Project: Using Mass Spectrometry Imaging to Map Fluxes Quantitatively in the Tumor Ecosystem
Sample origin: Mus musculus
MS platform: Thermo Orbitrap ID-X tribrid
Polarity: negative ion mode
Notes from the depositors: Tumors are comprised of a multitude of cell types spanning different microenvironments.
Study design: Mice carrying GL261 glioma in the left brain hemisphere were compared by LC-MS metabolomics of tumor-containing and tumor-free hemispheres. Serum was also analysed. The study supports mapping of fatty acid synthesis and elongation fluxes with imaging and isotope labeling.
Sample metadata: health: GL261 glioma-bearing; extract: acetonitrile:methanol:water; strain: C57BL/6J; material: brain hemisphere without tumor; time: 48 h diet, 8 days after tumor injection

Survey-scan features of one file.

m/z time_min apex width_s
278.057 9.15 1.9e3 13
226.861 9.15 1.7e3 15
276.881 9.15 1.6e3 11
196.895 9.15 1.5e3 15
105.044 9.15 1.4e3 62
521.984 9.19 3.3e4 9
194.906 9.19 2.9e4 13
112.052 9.19 1.8e4 75
237.008 9.19 9.0e3 9
138.935 9.19 7.9e3 13
96.960 9.19 7.4e3 15
195.906 9.19 4.2e3 11
326.845 9.19 2.9e3 23
697.947 9.19 2.5e3 9
142.051 9.19 1.9e3 13
612.760 9.19 1.7e3 21
442.016 9.19 1.7e3 11
528.888 9.19 1.7e3 9
543.955 9.19 1.6e3 11
168.991 9.22 1.0e4 9
92.022 9.22 5.9e3 11
173.494 9.22 5.2e3 33
117.929 9.22 4.7e3 15
114.934 9.22 2.6e3 6
102.020 9.22 2.0e3 19
87.045 9.22 1.6e3 56
259.023 9.22 1.5e3 9
96.970 9.25 9.5e3 25
100.986 9.25 6.3e3 25
514.953 9.25 5.8e3 11
344.320 9.25 1.8e3 15
97.041 9.25 1.5e3 21
95.980 9.28 7.9e3 32
90.971 9.28 7.2e3 17
162.982 9.28 2.2e3 31
116.035 9.28 2.0e3 27
96.009 9.28 1.8e3 25
350.914 9.31 1.7e4 19
98.025 9.31 4.3e3 15
74.025 9.31 3.0e3 34
154.062 9.31 1.9e3 50
94.980 9.34 2.9e4 14
91.021 9.34 2.4e4 6
548.869 9.34 1.4e4 12
115.040 9.34 2.0e3 29
133.014 9.38 9.6e3 29
96.977 9.38 6.1e3 97
75.962 9.38 4.1e3 8
178.051 9.38 3.7e3 93
80.965 9.38 3.0e3 17
231.015 9.38 2.4e3 14
96.009 9.38 2.3e3 6
666.855 9.38 1.7e3 35
135.045 9.38 1.7e3 8
94.990 9.41 1.2e4 41
138.935 9.41 5.5e3 8
85.030 9.41 3.9e3 25
144.975 9.41 3.4e3 32
91.030 9.41 1.7e3 27
92.025 9.44 3.2e3 8
350.914 9.47 1.7e4 17
570.848 9.47 3.3e3 40
274.877 9.47 2.3e3 8
626.842 9.47 1.5e3 25
174.988 9.51 1.9e4 10
87.009 9.51 6.5e3 33
100.986 9.51 6.4e3 21
158.950 9.51 5.6e3 10
157.123 9.51 5.2e3 56
93.019 9.51 4.1e3 8
75.962 9.51 4.0e3 8
726.794 9.51 3.9e3 23
173.009 9.51 3.2e3 14
80.965 9.51 3.2e3 14
148.040 9.51 3.0e3 16
461.867 9.51 2.5e3 105
655.865 9.51 1.9e3 33
436.841 9.51 1.8e3 29
189.004 9.51 1.7e3 8
358.906 9.51 1.7e3 53
86.975 9.54 2.2e4 66
166.054 9.54 7.0e3 19
138.935 9.54 6.8e3 8
724.832 9.54 3.7e3 111
121.041 9.54 3.7e3 12
117.019 9.54 2.7e3 27
192.023 9.54 2.6e3 23
116.035 9.54 2.5e3 17
77.970 9.54 2.0e3 17
210.992 9.54 1.9e3 14
142.051 9.54 1.9e3 14
94.001 9.54 1.6e3 77
204.999 9.54 1.5e3 10
102.056 9.57 4.3e3 12
107.934 9.60 1.8e3 12
393.877 9.60 1.6e3 29
96.960 9.64 7.6e3 94
98.025 9.64 5.5e3 64
75.962 9.64 5.2e3 25
179.056 9.64 2.8e3 69
93.001 9.67 3.0e4 12
112.937 9.67 7.9e3 8
138.936 9.67 7.0e3 25
549.849 9.67 5.2e3 43
105.936 9.67 3.7e3 29
608.884 9.67 3.5e3 91
106.965 9.67 1.5e3 31
350.914 9.70 1.8e4 82
234.920 9.70 8.0e3 54
572.812 9.70 5.2e3 50
144.975 9.70 3.6e3 49
89.023 9.70 3.0e3 12
200.953 9.70 2.9e3 18
129.019 9.70 1.8e3 12
78.967 9.70 1.7e3 19
450.876 9.70 1.5e3 54
92.022 9.73 7.3e3 19
121.041 9.73 3.2e3 25
205.035 9.73 1.5e3 14
537.875 9.73 1.5e3 80
175.960 9.77 8.7e3 31
74.025 9.77 3.4e3 12
286.057 9.77 3.2e3 10
480.031 9.77 2.9e3 14
87.003 9.77 2.8e3 41
154.947 9.77 2.7e3 35
125.900 9.77 2.2e3 41
96.009 9.77 2.1e3 35
135.045 9.77 2.0e3 27
111.020 9.77 1.8e3 60
107.934 9.77 1.8e3 31
233.030 9.77 1.7e3 8
158.950 9.80 6.5e3 27
100.986 9.80 6.2e3 18
121.029 9.80 3.8e3 68
130.087 9.80 3.6e3 33
80.965 9.80 3.3e3 55
110.025 9.80 3.3e3 8
304.068 9.80 2.8e3 12
93.009 9.80 2.4e3 39
118.918 9.80 2.2e3 23
124.040 9.80 2.1e3 43
482.844 9.80 1.9e3 39
116.959 9.80 1.6e3 45
496.027 9.83 3.2e4 12
302.052 9.83 3.1e4 12
99.926 9.83 7.4e3 18
240.052 9.83 5.5e3 12
173.494 9.83 5.1e3 8
320.057 9.83 4.7e3 8
105.936 9.83 4.6e3 18
91.040 9.83 3.5e3 62
172.958 9.83 3.3e3 33
113.036 9.83 1.8e3 23
112.052 9.86 2.0e4 23
159.527 9.86 4.7e3 10
123.902 9.86 4.6e3 68
85.029 9.86 4.0e3 18
74.025 9.86 2.2e3 8
560.842 9.86 1.8e3 12
179.056 9.90 2.5e3 23
117.019 9.90 2.2e3 8
327.840 9.93 2.2e3 25
115.040 9.93 2.2e3 55
92.022 9.96 7.3e3 25
90.028 9.96 3.7e3 53
75.009 9.96 3.6e3 12
334.849 9.96 1.9e3 21
191.020 9.99 3.1e4 41
94.990 9.99 8.8e3 25
83.025 9.99 6.4e3 27
99.926 9.99 5.5e3 25
93.019 9.99 5.3e3 29
130.087 9.99 3.0e3 16
87.003 9.99 3.0e3 16
726.790 9.99 2.5e3 16
272.888 9.99 2.3e3 47
77.970 9.99 2.3e3 29
97.041 9.99 1.8e3 33
654.885 9.99 1.7e3 10
93.001 10.03 3.3e4 31
112.986 10.03 1.4e4 53
234.920 10.03 9.4e3 27
93.000 10.03 5.8e3 29
88.988 10.03 4.1e3 25
594.793 10.03 2.8e3 60
274.877 10.03 2.6e3 37
748.775 10.03 1.8e3 35
95.980 10.06 8.1e3 22
96.970 10.06 6.3e3 18
196.976 10.06 5.6e3 8
91.040 10.06 3.7e3 14
118.918 10.06 2.3e3 18
648.820 10.06 1.7e3 20
129.056 10.06 1.7e3 62
112.052 10.09 1.9e4 106
166.054 10.09 7.6e3 33
94.990 10.09 6.6e3 8
99.020 10.09 4.2e3 70
166.957 10.09 1.5e3 57
91.021 10.12 2.5e4 10
572.813 10.12 7.7e3 51
148.040 10.12 3.4e3 170
770.758 10.12 2.0e3 14
142.051 10.12 1.8e3 20
564.841 10.12 1.7e3 37
176.961 10.16 8.8e3 23
123.902 10.16 4.7e3 12
116.072 10.16 2.3e3 8
666.854 10.16 1.8e3 8
170.997 10.16 1.8e3 82
93.035 10.16 1.5e3 35
90.010 10.16 1.5e3 84
87.009 10.19 6.1e3 14
75.962 10.19 4.8e3 33
134.047 10.19 4.4e3 18
74.025 10.19 2.5e3 18
77.970 10.19 2.1e3 16
91.021 10.22 1.7e4 14
133.014 10.22 8.2e3 10
724.828 10.22 4.0e3 45
125.900 10.22 2.3e3 41
149.009 10.22 2.1e3 12
394.873 10.22 1.9e3 53
190.983 10.22 1.8e3 8
636.847 10.22 1.5e3 49
93.019 10.25 5.6e3 23
90.971 10.25 5.1e3 37
173.496 10.25 4.6e3 10
118.999 10.25 4.5e3 12
172.958 10.25 3.8e3 10
272.883 10.25 3.4e3 12
666.860 10.25 2.2e3 33
760.897 10.25 1.9e3 31
573.813 10.25 1.5e3 23
158.950 10.29 5.6e3 20
121.041 10.29 3.3e3 29
162.982 10.29 2.6e3 66
97.041 10.29 2.0e3 31
85.030 10.32 4.2e3 73
130.087 10.32 3.8e3 41
116.035 10.32 2.2e3 53
142.051 10.32 2.1e3 69
567.884 10.32 1.9e3 39
160.949 10.32 1.9e3 39
92.025 10.35 3.7e3 37
135.045 10.35 2.3e3 78
92.022 10.38 7.4e3 20
87.009 10.38 5.7e3 23
83.025 10.38 4.7e3 8
111.020 10.38 2.0e3 33
113.036 10.38 1.7e3 70
94.990 10.42 7.0e3 10
178.051 10.42 4.9e3 72
726.795 10.42 4.2e3 63
124.040 10.42 2.6e3 57
452.844 10.42 2.0e3 67
571.828 10.42 1.6e3 25
175.960 10.45 8.8e3 41
96.977 10.45 5.9e3 16
90.028 10.45 3.5e3 8
117.019 10.45 3.2e3 35
74.025 10.45 3.2e3 20
174.964 10.45 3.2e3 10
434.833 10.45 2.6e3 141
78.967 10.45 1.9e3 25
171.103 10.45 1.9e3 41
113.024 10.45 1.5e3 99
195.906 10.48 6.5e3 12
272.883 10.48 5.4e3 12
154.947 10.48 3.2e3 18
179.056 10.48 2.5e3 39
87.004 10.48 2.5e3 10
118.918 10.48 2.0e3 22
91.030 10.48 1.5e3 64
176.961 10.51 9.0e3 14
550.831 10.51 6.3e3 121
138.935 10.51 6.3e3 41
726.795 10.51 3.4e3 80
93.009 10.51 2.5e3 35
754.839 10.51 1.5e3 29
548.867 10.55 2.3e4 184
128.035 10.55 1.4e4 124
549.850 10.55 5.8e3 88
83.025 10.55 5.4e3 10
157.123 10.55 4.9e3 37
238.892 10.55 4.8e3 12
472.858 10.55 2.3e3 23
570.825 10.55 1.7e3 33
86.975 10.58 1.7e4 49
134.047 10.58 5.5e3 55
105.936 10.58 4.7e3 41
144.975 10.58 4.3e3 25
746.812 10.58 2.6e3 31
111.020 10.58 1.9e3 12
166.957 10.58 1.7e3 23
75.962 10.61 4.7e3 39
102.056 10.61 4.4e3 29
90.028 10.61 3.9e3 10
88.988 10.61 3.8e3 22
234.920 10.65 7.0e3 16
121.029 10.65 4.0e3 55
162.982 10.65 2.5e3 29
116.035 10.65 2.4e3 10
125.900 10.65 2.1e3 8
96.009 10.65 2.0e3 25
82.030 10.65 1.9e3 61
129.056 10.65 1.7e3 14
610.798 10.65 1.7e3 37
95.980 10.68 8.3e3 14
158.950 10.68 5.4e3 41
121.041 10.68 3.3e3 16
648.822 10.68 1.9e3 41
171.139 10.68 1.8e3 27
94.980 10.71 2.9e4 8
91.021 10.71 2.9e4 14
89.024 10.71 2.0e4 41
748.776 10.71 2.3e3 27
702.848 10.71 1.9e3 25
191.020 10.74 2.9e4 116
392.877 10.74 2.3e4 234
100.986 10.74 7.2e3 25
123.902 10.74 5.8e3 18
235.923 10.74 4.2e3 223
88.988 10.74 4.0e3 29
91.040 10.74 3.5e3 16
560.839 10.74 3.1e3 35
242.978 10.74 2.6e3 12
87.003 10.74 2.5e3 14
760.903 10.74 2.5e3 53
93.009 10.74 2.3e3 10
111.020 10.74 1.7e3 10
176.961 10.78 8.9e3 25
414.859 10.78 8.2e3 215
88.040 10.78 7.9e3 20
133.014 10.78 7.5e3 16
608.883 10.78 4.2e3 61
173.496 10.78 4.2e3 12
236.920 10.78 3.3e3 207
97.041 10.78 1.8e3 8
470.854 10.78 1.7e3 33
95.025 10.78 1.5e3 78
122.025 10.78 1.5e3 55
90.971 10.81 5.0e3 14
80.965 10.81 3.1e3 49
117.019 10.81 2.3e3 23
115.040 10.81 2.3e3 14
107.934 10.81 2.2e3 23
94.001 10.81 1.9e3 84
372.867 10.81 1.9e3 82
408.889 10.81 1.5e3 67
87.009 10.84 6.0e3 27
179.056 10.84 2.4e3 10
74.025 10.87 2.8e3 18
116.035 10.87 2.1e3 31
294.890 10.91 6.8e3 133
173.495 10.91 5.3e3 29
105.936 10.91 5.0e3 16
92.025 10.91 4.2e3 24
75.009 10.91 3.5e3 57
117.929 10.91 3.4e3 20
200.953 10.91 3.3e3 116
125.899 10.91 2.1e3 29
97.041 10.91 1.9e3 16
82.030 10.91 1.9e3 16
149.047 10.91 1.8e3 47
312.901 10.94 1.2e4 131
330.911 10.94 1.1e4 169
92.022 10.94 9.1e3 39
90.971 10.94 4.9e3 8
125.900 10.94 3.0e3 35
87.003 10.94 2.9e3 12
390.878 10.94 2.2e3 72
160.949 10.94 2.1e3 18
143.108 10.94 2.0e3 37
118.918 10.94 1.9e3 31
129.019 10.94 1.9e3 29
130.051 10.94 1.5e3 47
131.035 10.94 1.5e3 18
96.985 10.94 1.4e3 45
128.035 10.97 1.5e4 145
166.054 10.97 7.6e3 35
96.977 10.97 5.7e3 47
99.926 10.97 5.1e3 25
130.087 10.97 3.7e3 16
724.830 10.97 3.5e3 39
154.947 10.97 3.4e3 35
124.040 10.97 2.4e3 10
632.778 10.97 1.9e3 49
218.921 10.97 1.8e3 39
95.980 11.00 8.8e3 31
145.098 11.00 4.9e3 8
179.056 11.00 2.7e3 16
116.072 11.00 2.4e3 31
74.991 11.00 2.0e3 27
173.009 11.00 1.5e3 63
252.934 11.04 1.8e4 217
123.902 11.04 6.3e3 26
98.025 11.04 5.0e3 39
372.891 11.04 3.6e3 88
